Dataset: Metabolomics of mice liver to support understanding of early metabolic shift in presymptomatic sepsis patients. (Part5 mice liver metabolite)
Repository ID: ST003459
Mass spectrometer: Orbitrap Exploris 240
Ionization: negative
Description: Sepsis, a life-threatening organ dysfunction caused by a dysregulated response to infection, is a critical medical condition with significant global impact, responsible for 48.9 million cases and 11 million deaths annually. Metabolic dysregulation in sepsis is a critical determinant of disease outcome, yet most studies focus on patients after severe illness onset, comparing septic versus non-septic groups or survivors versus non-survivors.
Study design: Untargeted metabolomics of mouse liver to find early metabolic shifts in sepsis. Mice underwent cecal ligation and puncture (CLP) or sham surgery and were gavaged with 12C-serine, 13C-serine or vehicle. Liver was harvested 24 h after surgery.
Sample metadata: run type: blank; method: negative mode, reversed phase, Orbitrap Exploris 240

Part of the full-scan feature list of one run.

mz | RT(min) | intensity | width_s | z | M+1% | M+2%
598.854 | 8.89 | 4.3e4 | 11 | - | - | -
576.863 | 8.89 | 4.2e4 | 17 | - | - | -
172.909 | 8.89 | 3.8e4 | 17 | - | - | -
178.904 | 8.89 | 2.9e4 | 11 | - | - | -
654.806 | 8.89 | 2.8e4 | 6 | - | - | -
582.881 | 8.89 | 2.7e4 | 4 | - | - | -
306.908 | 8.89 | 2.3e4 | 7 | - | - | -
573.789 | 8.90 | 3.6e4 | 16 | - | - | -
256.868 | 8.90 | 3.3e4 | 32 | - | - | -
468.817 | 8.90 | 2.6e4 | 5 | - | - | -
744.785 | 8.90 | 2.5e4 | 6 | - | - | -
283.856 | 8.91 | 5.4e4 | 12 | - | - | -
121.923 | 8.91 | 4.5e4 | 5 | - | - | -
165.844 | 8.91 | 4.3e4 | 12 | - | - | -
342.854 | 8.91 | 3.9e4 | 7 | - | - | -
186.853 | 8.91 | 3.5e4 | 8 | - | - | -
124.891 | 8.91 | 3.4e4 | 13 | - | - | -
130.984 | 8.91 | 2.9e4 | 12 | - | - | -
426.829 | 8.92 | 3.3e4 | 3 | - | - | -
149.004 | 8.92 | 3.2e4 | 9 | - | - | -
147.935 | 8.92 | 2.5e4 | 4 | - | - | -
603.794 | 8.92 | 2.4e4 | 6 | - | - | -
530.024 | 8.94 | 9.9e4 | 3 | - | - | -
600.008 | 8.94 | 8.9e4 | 3 | - | - | -
511.962 | 8.94 | 7.9e4 | 3 | - | - | -
507.876 | 8.94 | 4.2e4 | 35 | - | - | -
538.800 | 8.94 | 4.1e4 | 5 | - | - | -
292.883 | 8.94 | 3.6e4 | 4 | - | - | -
176.875 | 8.94 | 3.0e4 | 5 | - | - | -
173.876 | 8.94 | 2.8e4 | 11 | - | - | -
130.939 | 8.94 | 2.6e4 | 11 | - | - | -
525.771 | 8.94 | 2.6e4 | 5 | - | - | -
778.709 | 8.94 | 2.4e4 | 8 | - | - | -
396.146 | 8.95 | 9.9e4 | 7 | - | - | -
515.131 | 8.95 | 5.7e4 | 5 | - | - | -
661.062 | 8.95 | 5.6e4 | 9 | - | - | -
206.855 | 8.95 | 4.5e4 | 70 | - | - | -
318.798 | 8.95 | 3.6e4 | 9 | - | - | -
544.819 | 8.95 | 3.5e4 | 27 | - | - | -
160.893 | 8.95 | 3.5e4 | 11 | - | - | -
133.904 | 8.95 | 3.2e4 | 12 | - | - | -
603.030 | 8.95 | 3.2e4 | 5 | - | - | -
187.889 | 8.95 | 2.9e4 | 12 | - | - | -
483.792 | 8.95 | 2.7e4 | 5 | - | - | -
457.099 | 8.96 | 1.0e5 | 6 | - | - | -
525.087 | 8.96 | 9.9e4 | 5 | - | - | -
593.074 | 8.96 | 6.9e4 | 6 | - | - | -
339.807 | 8.96 | 4.9e4 | 122 | - | - | -
294.880 | 8.96 | 4.3e4 | 79 | - | - | -
308.864 | 8.96 | 3.5e4 | 5 | - | - | -
678.797 | 8.97 | 3.5e4 | 7 | - | - | -
182.902 | 8.97 | 3.2e4 | 10 | - | - | -
488.807 | 8.97 | 2.8e4 | 7 | - | - | -
518.831 | 8.97 | 2.6e4 | 9 | - | - | -
223.901 | 8.98 | 1.1e5 | 13 | - | - | -
198.932 | 8.98 | 3.9e4 | 19 | - | - | -
358.841 | 8.98 | 3.8e4 | 31 | - | - | -
157.863 | 8.98 | 3.2e4 | 6 | - | - | -
191.946 | 8.98 | 3.0e4 | 12 | - | - | -
793.689 | 8.98 | 2.3e4 | 6 | - | - | -
171.879 | 8.99 | 4.5e4 | 11 | - | - | -
285.853 | 8.99 | 3.6e4 | 5 | - | - | -
271.874 | 8.99 | 3.6e4 | 10 | - | - | -
305.860 | 8.99 | 3.6e4 | 7 | - | - | -
251.915 | 8.99 | 2.8e4 | 10 | - | - | -
222.950 | 9.00 | 7.2e4 | 14 | - | - | -
266.896 | 9.00 | 4.3e4 | 10 | - | - | -
417.849 | 9.00 | 3.8e4 | 14 | - | - | -
556.720 | 9.00 | 3.4e4 | 21 | - | - | -
251.938 | 9.00 | 3.2e4 | 11 | - | - | -
263.866 | 9.00 | 3.0e4 | 14 | - | - | -
474.192 | 9.00 | 2.8e4 | 12 | - | - | -
147.939 | 9.00 | 2.7e4 | 11 | - | - | -
219.845 | 9.01 | 5.3e4 | 70 | - | - | -
209.919 | 9.01 | 3.9e4 | 7 | - | - | -
289.895 | 9.02 | 4.5e4 | 18 | - | - | -
330.899 | 9.02 | 4.0e4 | 18 | - | - | -
216.870 | 9.02 | 3.6e4 | 10 | - | - | -
673.742 | 9.02 | 3.4e4 | 11 | - | - | -
68.997 | 9.02 | 2.5e4 | 8 | - | - | -
293.179 | 9.03 | 4.4e4 | 8 | - | - | -
421.188 | 9.04 | 7.1e4 | 3 | - | - | -
410.098 | 9.04 | 6.3e4 | 3 | - | - | -
754.740 | 9.04 | 4.8e4 | 39 | - | - | -
624.754 | 9.04 | 3.9e4 | 9 | - | - | -
214.880 | 9.04 | 3.3e4 | 7 | - | - | -
679.705 | 9.04 | 3.1e4 | 5 | - | - | -
320.834 | 9.04 | 2.7e4 | 12 | - | - | -
147.935 | 9.04 | 2.2e4 | 7 | - | - | -
400.069 | 9.06 | 7.2e4 | 3 | - | - | -
421.079 | 9.06 | 6.7e4 | 3 | - | - | -
431.107 | 9.06 | 6.5e4 | 3 | - | - | -
102.933 | 9.06 | 6.4e4 | 3 | - | - | -
297.925 | 9.06 | 4.8e4 | 142 | - | - | -
492.167 | 9.06 | 4.3e4 | 3 | - | - | -
438.178 | 9.06 | 4.1e4 | 3 | - | - | -
388.890 | 9.06 | 2.5e4 | 6 | - | - | -
463.890 | 9.07 | 4.0e4 | 8 | - | - | -
414.851 | 9.07 | 3.7e4 | 38 | - | - | -
290.890 | 9.07 | 3.1e4 | 9 | - | - | -
505.244 | 9.07 | 2.8e4 | 5 | - | - | -
324.908 | 9.07 | 2.6e4 | 7 | - | - | -
327.907 | 9.07 | 2.5e4 | 7 | - | - | -
550.125 | 9.08 | 7.9e4 | 5 | - | - | -
383.220 | 9.08 | 7.4e4 | 3 | - | - | -
738.022 | 9.08 | 6.8e4 | 3 | - | - | -
476.104 | 9.08 | 6.1e4 | 4 | - | - | -
417.208 | 9.08 | 6.0e4 | 5 | - | - | -
508.086 | 9.08 | 6.0e4 | 4 | - | - | -
480.140 | 9.08 | 5.0e4 | 5 | - | - | -
510.083 | 9.08 | 4.4e4 | 4 | - | - | -
484.135 | 9.08 | 4.1e4 | 5 | - | - | -
463.151 | 9.08 | 4.1e4 | 3 | - | - | -
199.887 | 9.08 | 3.7e4 | 27 | - | - | -
147.942 | 9.08 | 3.4e4 | 11 | - | - | -
541.823 | 9.08 | 3.4e4 | 13 | - | - | -
582.136 | 9.08 | 3.2e4 | 3 | - | - | -
100.953 | 9.08 | 3.2e4 | 20 | - | - | -
455.188 | 9.09 | 6.9e4 | 7 | - | - | -
434.137 | 9.09 | 5.1e4 | 5 | - | - | -
444.166 | 9.09 | 4.9e4 | 5 | - | - | -
593.100 | 9.09 | 4.6e4 | 3 | - | - | -
257.920 | 9.09 | 4.0e4 | 120 | - | - | -
407.879 | 9.09 | 4.0e4 | 24 | - | - | -
575.975 | 9.09 | 3.0e4 | 7 | - | - | -
602.765 | 9.09 | 2.7e4 | 11 | - | - | -
154.974 | 9.09 | 2.4e4 | 5 | - | - | -
598.854 | 9.10 | 5.1e4 | 5 | - | - | -
325.907 | 9.10 | 4.0e4 | 17 | - | - | -
202.929 | 9.10 | 3.7e4 | 12 | - | - | -
171.947 | 9.11 | 7.3e4 | 20 | - | - | -
496.790 | 9.11 | 4.0e4 | 10 | - | - | -
201.866 | 9.11 | 3.6e4 | 7 | - | - | -
451.808 | 9.11 | 3.3e4 | 23 | - | - | -
102.934 | 9.12 | 8.3e4 | 5 | - | - | -
260.917 | 9.12 | 4.7e4 | 31 | - | - | -
308.864 | 9.12 | 4.1e4 | 11 | - | - | -
181.908 | 9.12 | 3.9e4 | 9 | - | - | -
790.695 | 9.12 | 3.1e4 | 5 | - | - | -
542.249 | 9.13 | 9.1e4 | 3 | - | - | -
131.944 | 9.13 | 4.3e4 | 17 | - | - | -
404.954 | 9.13 | 4.0e4 | 13 | - | - | -
624.707 | 9.13 | 3.1e4 | 5 | - | - | -
133.904 | 9.13 | 2.9e4 | 7 | - | - | -
216.870 | 9.13 | 2.8e4 | 8 | - | - | -
208.977 | 9.13 | 2.5e4 | 8 | - | - | -
532.220 | 9.14 | 1.0e5 | 3 | - | - | -
325.833 | 9.14 | 5.3e4 | 124 | - | - | -
293.179 | 9.14 | 4.6e4 | 5 | - | - | -
238.858 | 9.14 | 3.6e4 | 64 | - | - | -
102.957 | 9.14 | 3.5e4 | 8 | - | - | -
126.905 | 9.14 | 3.5e4 | 19 | - | - | -
517.779 | 9.14 | 3.3e4 | 25 | - | - | -
446.833 | 9.14 | 3.1e4 | 7 | - | - | -
306.908 | 9.14 | 3.0e4 | 5 | - | - | -
219.951 | 9.15 | 1.0e5 | 24 | - | - | -
175.962 | 9.15 | 4.8e4 | 16 | - | - | -
188.888 | 9.15 | 3.8e4 | 21 | - | - | -
343.893 | 9.15 | 3.6e4 | 15 | - | - | -
262.858 | 9.15 | 3.6e4 | 10 | - | - | -
271.874 | 9.15 | 3.5e4 | 9 | - | - | -
215.862 | 9.15 | 3.1e4 | 7 | - | - | -
350.858 | 9.15 | 2.3e4 | 3 | - | - | -
134.988 | 9.15 | 2.3e4 | 7 | - | - | -
567.157 | 9.16 | 5.4e4 | 3 | - | - | -
342.825 | 9.16 | 4.4e4 | 7 | - | - | -
162.934 | 9.16 | 4.3e4 | 43 | - | - | -
744.785 | 9.16 | 4.3e4 | 12 | - | - | -
86.947 | 9.16 | 4.2e4 | 16 | - | - | -
385.163 | 9.16 | 3.9e4 | 19 | - | - | -
190.923 | 9.16 | 3.8e4 | 17 | - | - | -
129.933 | 9.16 | 3.3e4 | 9 | - | - | -
187.098 | 9.16 | 3.2e4 | 18 | - | - | -
236.920 | 9.16 | 3.2e4 | 7 | - | - | -
455.787 | 9.16 | 2.9e4 | 9 | - | - | -
522.776 | 9.16 | 2.7e4 | 7 | - | - | -
367.877 | 9.16 | 2.5e4 | 7 | - | - | -
191.937 | 9.16 | 2.4e4 | 5 | - | - | -
659.750 | 9.16 | 2.4e4 | 4 | - | - | -
506.205 | 9.18 | 1.0e5 | 5 | - | - | -
151.884 | 9.18 | 5.8e4 | 68 | - | - | -
635.145 | 9.18 | 5.4e4 | 3 | - | - | -
222.901 | 9.18 | 5.2e4 | 12 | - | - | -
224.909 | 9.18 | 4.6e4 | 41 | - | - | -
305.860 | 9.18 | 4.3e4 | 34 | - | - | -
233.890 | 9.18 | 3.0e4 | 8 | - | - | -
131.935 | 9.18 | 2.8e4 | 9 | - | - | -
666.841 | 9.18 | 2.5e4 | 5 | - | - | -
388.889 | 9.18 | 2.4e4 | 7 | - | - | -
204.897 | 9.18 | 2.4e4 | 3 | - | - | -
416.150 | 9.19 | 4.4e4 | 9 | - | - | -
527.808 | 9.19 | 3.0e4 | 22 | - | - | -
468.816 | 9.19 | 2.4e4 | 5 | - | - | -
294.869 | 9.20 | 4.4e4 | 98 | - | - | -
390.872 | 9.20 | 4.1e4 | 31 | - | - | -
756.739 | 9.20 | 3.9e4 | 10 | - | - | -
152.978 | 9.20 | 3.9e4 | 15 | - | - | -
278.890 | 9.20 | 3.8e4 | 80 | - | - | -
601.794 | 9.20 | 3.0e4 | 5 | - | - | -
335.881 | 9.20 | 2.9e4 | 13 | - | - | -
237.959 | 9.20 | 2.6e4 | 11 | - | - | -
271.228 | 9.21 | 3.8e4 | 10 | - | - | -
284.878 | 9.21 | 3.5e4 | 10 | - | - | -
186.114 | 9.21 | 3.3e4 | 13 | - | - | -
406.121 | 9.22 | 4.6e4 | 5 | - | - | -
660.824 | 9.23 | 5.0e4 | 34 | - | - | -
191.932 | 9.23 | 4.8e4 | 20 | - | - | -
747.692 | 9.24 | 4.6e4 | 86 | - | - | -
654.806 | 9.24 | 4.1e4 | 20 | - | - | -
738.767 | 9.24 | 3.6e4 | 16 | - | - | -
84.991 | 9.24 | 3.4e4 | 14 | - | - | -
256.921 | 9.24 | 3.2e4 | 9 | - | - | -
318.798 | 9.24 | 3.2e4 | 9 | - | - | -
178.904 | 9.24 | 2.9e4 | 7 | - | - | -
834.682 | 9.24 | 2.7e4 | 5 | - | - | -
480.103 | 9.25 | 9.0e4 | 4 | - | - | -
431.107 | 9.25 | 8.9e4 | 4 | - | - | -
402.066 | 9.25 | 6.3e4 | 3 | - | - | -
423.075 | 9.25 | 6.2e4 | 4 | - | - | -
701.960 | 9.25 | 5.0e4 | 3 | - | - | -
447.092 | 9.25 | 4.5e4 | 3 | - | - | -
472.072 | 9.25 | 3.8e4 | 3 | - | - | -
248.922 | 9.25 | 3.7e4 | 16 | - | - | -
398.887 | 9.25 | 3.4e4 | 18 | - | - | -
189.940 | 9.25 | 3.1e4 | 6 | - | - | -
203.074 | 9.25 | 2.8e4 | 9 | - | - | -
520.162 | 9.26 | 1.0e5 | 5 | - | - | -
699.962 | 9.26 | 9.0e4 | 3 | - | - | -
564.060 | 9.26 | 6.2e4 | 3 | - | - | -
434.049 | 9.26 | 5.8e4 | 3 | - | - | -
476.088 | 9.26 | 5.4e4 | 3 | - | - | -
533.139 | 9.26 | 4.8e4 | 3 | - | - | -
327.831 | 9.26 | 4.1e4 | 32 | - | - | -
102.934 | 9.27 | 9.5e4 | 25 | - | - | -
470.074 | 9.27 | 7.1e4 | 4 | - | - | -
436.046 | 9.27 | 6.2e4 | 3 | - | - | -
127.942 | 9.27 | 5.7e4 | 19 | - | - | -
165.894 | 9.27 | 3.9e4 | 15 | - | - | -
259.872 | 9.27 | 3.8e4 | 9 | - | - | -
426.829 | 9.27 | 3.8e4 | 35 | - | - | -
678.796 | 9.27 | 3.5e4 | 20 | - | - | -
124.891 | 9.27 | 3.2e4 | 14 | - | - | -
199.851 | 9.27 | 2.6e4 | 6 | - | - | -
219.951 | 9.28 | 1.0e5 | 11 | - | - | -
327.906 | 9.28 | 3.9e4 | 14 | - | - | -
270.971 | 9.28 | 3.9e4 | 77 | - | - | -
474.781 | 9.28 | 3.6e4 | 28 | - | - | -
218.952 | 9.28 | 3.5e4 | 23 | - | - | -
114.949 | 9.28 | 3.4e4 | 17 | - | - | -
597.790 | 9.28 | 2.7e4 | 7 | - | - | -
102.942 | 9.28 | 2.5e4 | 9 | - | - | -
524.775 | 9.30 | 4.3e4 | 31 | - | - | -
149.004 | 9.30 | 3.8e4 | 12 | - | - | -
325.907 | 9.30 | 3.5e4 | 8 | - | - | -
154.974 | 9.30 | 2.9e4 | 9 | - | - | -
493.819 | 9.30 | 2.9e4 | 9 | - | - | -
669.749 | 9.30 | 2.9e4 | 5 | - | - | -
679.705 | 9.30 | 2.7e4 | 12 | - | - | -
250.145 | 9.31 | 7.0e4 | 4 | - | - | -
371.291 | 9.31 | 6.8e4 | 4 | - | - | -
231.871 | 9.31 | 4.4e4 | 148 | - | - | -
147.942 | 9.31 | 3.4e4 | 12 | - | - | -
274.960 | 9.31 | 2.6e4 | 5 | - | - | -
204.897 | 9.31 | 2.5e4 | 5 | - | - | -
175.961 | 9.33 | 5.3e4 | 5 | - | - | -
393.894 | 9.33 | 4.8e4 | 33 | - | - | -
215.862 | 9.33 | 3.4e4 | 9 | - | - | -
141.936 | 9.33 | 3.2e4 | 9 | - | - | -
541.823 | 9.33 | 3.2e4 | 5 | - | - | -
119.033 | 9.33 | 3.0e4 | 12 | - | - | -
246.908 | 9.33 | 2.9e4 | 6 | - | - | -
156.895 | 9.33 | 2.8e4 | 7 | - | - | -
320.834 | 9.33 | 2.8e4 | 4 | - | - | -
204.974 | 9.33 | 2.6e4 | 5 | - | - | -
462.877 | 9.34 | 7.8e4 | 7 | - | - | -
288.937 | 9.34 | 3.1e4 | 6 | - | - | -
189.858 | 9.35 | 7.1e4 | 29 | - | - | -
610.810 | 9.35 | 5.3e4 | 17 | - | - | -
204.018 | 9.35 | 4.9e4 | 48 | - | - | -
690.749 | 9.35 | 4.3e4 | 16 | - | - | -
579.810 | 9.35 | 3.6e4 | 6 | - | - | -
744.784 | 9.35 | 3.2e4 | 6 | - | - | -
630.765 | 9.35 | 2.8e4 | 7 | - | - | -
486.786 | 9.36 | 4.7e4 | 35 | - | - | -
188.888 | 9.36 | 2.7e4 | 6 | - | - | -
576.862 | 9.37 | 3.6e4 | 12 | - | - | -
517.780 | 9.37 | 3.0e4 | 5 | - | - | -
624.707 | 9.37 | 2.9e4 | 14 | - | - | -
191.932 | 9.38 | 4.8e4 | 55 | - | - | -
535.807 | 9.38 | 3.6e4 | 5 | - | - | -
519.778 | 9.38 | 3.2e4 | 26 | - | - | -
181.907 | 9.38 | 3.1e4 | 7 | - | - | -
566.772 | 9.38 | 2.6e4 | 7 | - | - | -
378.157 | 9.39 | 5.5e4 | 3 | - | - | -
452.923 | 9.39 | 4.3e4 | 35 | - | - | -
394.817 | 9.39 | 2.8e4 | 7 | - | - | -
361.167 | 9.40 | 8.4e4 | 5 | - | - | -
429.154 | 9.40 | 5.8e4 | 3 | - | - | -
790.695 | 9.40 | 3.5e4 | 13 | - | - | -
199.887 | 9.40 | 3.4e4 | 29 | - | - | -
426.104 | 9.40 | 2.9e4 | 6 | - | - | -
306.908 | 9.40 | 2.8e4 | 5 | - | - | -
316.801 | 9.42 | 5.4e4 | 40 | - | - | -
463.890 | 9.42 | 5.3e4 | 21 | - | - | -
484.163 | 9.42 | 4.9e4 | 13 | - | - | -
309.857 | 9.42 | 4.5e4 | 64 | - | - | -
619.767 | 9.42 | 4.1e4 | 47 | - | - | -
274.960 | 9.42 | 3.9e4 | 8 | - | - | -
318.891 | 9.42 | 2.7e4 | 5 | - | - | -
204.897 | 9.42 | 2.5e4 | 11 | - | - | -
575.975 | 9.42 | 2.3e4 | 4 | - | - | -
410.162 | 9.43 | 9.6e4 | 7 | - | - | -
471.115 | 9.43 | 9.5e4 | 7 | - | - | -
539.102 | 9.43 | 8.5e4 | 6 | - | - | -
607.090 | 9.43 | 7.3e4 | 7 | - | - | -
492.195 | 9.43 | 7.2e4 | 8 | - | - | -
675.078 | 9.43 | 6.6e4 | 7 | - | - | -
529.146 | 9.43 | 5.9e4 | 5 | - | - | -
141.913 | 9.43 | 5.4e4 | 101 | - | - | -
266.896 | 9.43 | 4.8e4 | 56 | - | - | -
147.939 | 9.43 | 4.2e4 | 56 | - | - | -
187.889 | 9.43 | 3.7e4 | 5 | - | - | -
86.947 | 9.43 | 3.5e4 | 7 | - | - | -
444.878 | 9.43 | 3.4e4 | 18 | - | - | -
455.142 | 9.44 | 4.4e4 | 3 | - | - | -
203.074 | 9.44 | 3.5e4 | 15 | - | - | -
131.944 | 9.44 | 3.4e4 | 12 | - | - | -
221.940 | 9.44 | 3.3e4 | 7 | - | - | -
190.923 | 9.44 | 3.2e4 | 6 | - | - | -
236.920 | 9.44 | 2.9e4 | 14 | - | - | -
257.906 | 9.44 | 2.9e4 | 4 | - | - | -
525.772 | 9.44 | 2.7e4 | 6 | - | - | -
261.881 | 9.44 | 2.6e4 | 6 | - | - | -
124.891 | 9.45 | 4.4e4 | 13 | - | - | -
365.884 | 9.45 | 4.3e4 | 28 | - | - | -
502.134 | 9.45 | 3.8e4 | 5 | - | - | -
673.742 | 9.45 | 3.7e4 | 16 | - | - | -
404.954 | 9.45 | 3.6e4 | 10 | - | - | -
141.936 | 9.45 | 3.5e4 | 5 | - | - | -
502.223 | 9.45 | 3.2e4 | 7 | - | - | -
522.777 | 9.45 | 3.0e4 | 6 | - | - | -
244.884 | 9.45 | 2.9e4 | 14 | - | - | -
666.060 | 9.46 | 6.8e4 | 14 | - | - | -
349.867 | 9.46 | 5.1e4 | 47 | - | - | -
451.808 | 9.46 | 4.6e4 | 11 | - | - | -
346.863 | 9.46 | 4.2e4 | 63 | - | - | -
178.904 | 9.46 | 4.2e4 | 28 | - | - | -
357.922 | 9.46 | 3.6e4 | 39 | - | - | -
464.164 | 9.46 | 3.6e4 | 26 | - | - | -
611.717 | 9.46 | 3.4e4 | 5 | - | - | -
159.887 | 9.46 | 2.9e4 | 14 | - | - | -
102.957 | 9.46 | 2.7e4 | 11 | - | - | -
482.166 | 9.47 | 7.0e4 | 8 | - | - | -
121.923 | 9.47 | 4.8e4 | 66 | - | - | -
250.884 | 9.48 | 4.3e4 | 56 | - | - | -
130.984 | 9.48 | 3.5e4 | 8 | - | - | -
225.890 | 9.48 | 3.2e4 | 5 | - | - | -
233.890 | 9.48 | 3.1e4 | 9 | - | - | -
622.707 | 9.49 | 5.2e4 | 19 | - | - | -
324.835 | 9.49 | 4.7e4 | 96 | - | - | -
172.894 | 9.49 | 4.3e4 | 27 | - | - | -
142.929 | 9.49 | 3.8e4 | 12 | - | - | -
181.907 | 9.49 | 3.4e4 | 10 | - | - | -
520.910 | 9.49 | 2.7e4 | 5 | - | - | -
385.163 | 9.50 | 3.4e4 | 15 | - | - | -
355.849 | 9.50 | 3.0e4 | 12 | - | - | -
159.008 | 9.50 | 2.5e4 | 10 | - | - | -
604.792 | 9.51 | 4.6e4 | 43 | - | - | -
215.862 | 9.51 | 3.0e4 | 11 | - | - | -
369.877 | 9.51 | 2.8e4 | 8 | - | - | -
515.823 | 9.53 | 6.3e4 | 14 | - | - | -
199.851 | 9.53 | 5.5e4 | 7 | - | - | -
350.858 | 9.53 | 5.5e4 | 47 | - | - | -
262.858 | 9.53 | 4.7e4 | 30 | - | - | -
561.865 | 9.53 | 4.4e4 | 10 | - | - | -
527.808 | 9.53 | 3.7e4 | 14 | - | - | -
342.825 | 9.53 | 3.5e4 | 9 | - | - | -
157.863 | 9.53 | 3.2e4 | 10 | - | - | -
259.872 | 9.53 | 3.1e4 | 5 | - | - | -
482.811 | 9.53 | 3.1e4 | 13 | - | - | -
105.017 | 9.53 | 2.7e4 | 5 | - | - | -
152.978 | 9.53 | 2.5e4 | 9 | - | - | -
178.961 | 9.53 | 2.4e4 | 7 | - | - | -
622.761 | 9.54 | 6.4e4 | 34 | - | - | -
119.033 | 9.54 | 3.0e4 | 5 | - | - | -
306.859 | 9.54 | 2.9e4 | 3 | - | - | -
186.934 | 9.54 | 2.7e4 | 9 | - | - | -
550.800 | 9.55 | 4.7e4 | 4 | - | - | -
324.908 | 9.55 | 3.5e4 | 20 | - | - | -
186.853 | 9.55 | 3.3e4 | 15 | - | - | -
525.772 | 9.55 | 3.2e4 | 5 | - | - | -
261.881 | 9.55 | 3.0e4 | 5 | - | - | -
117.000 | 9.55 | 2.8e4 | 9 | - | - | -
147.935 | 9.56 | 3.5e4 | 20 | - | - | -
738.767 | 9.56 | 3.2e4 | 13 | - | - | -
186.114 | 9.56 | 2.9e4 | 12 | - | - | -
414.851 | 9.56 | 2.9e4 | 7 | - | - | -
257.906 | 9.56 | 2.6e4 | 9 | - | - | -
100.953 | 9.56 | 2.3e4 | 5 | - | - | -
661.384 | 9.57 | 8.3e4 | 3 | - | - | -
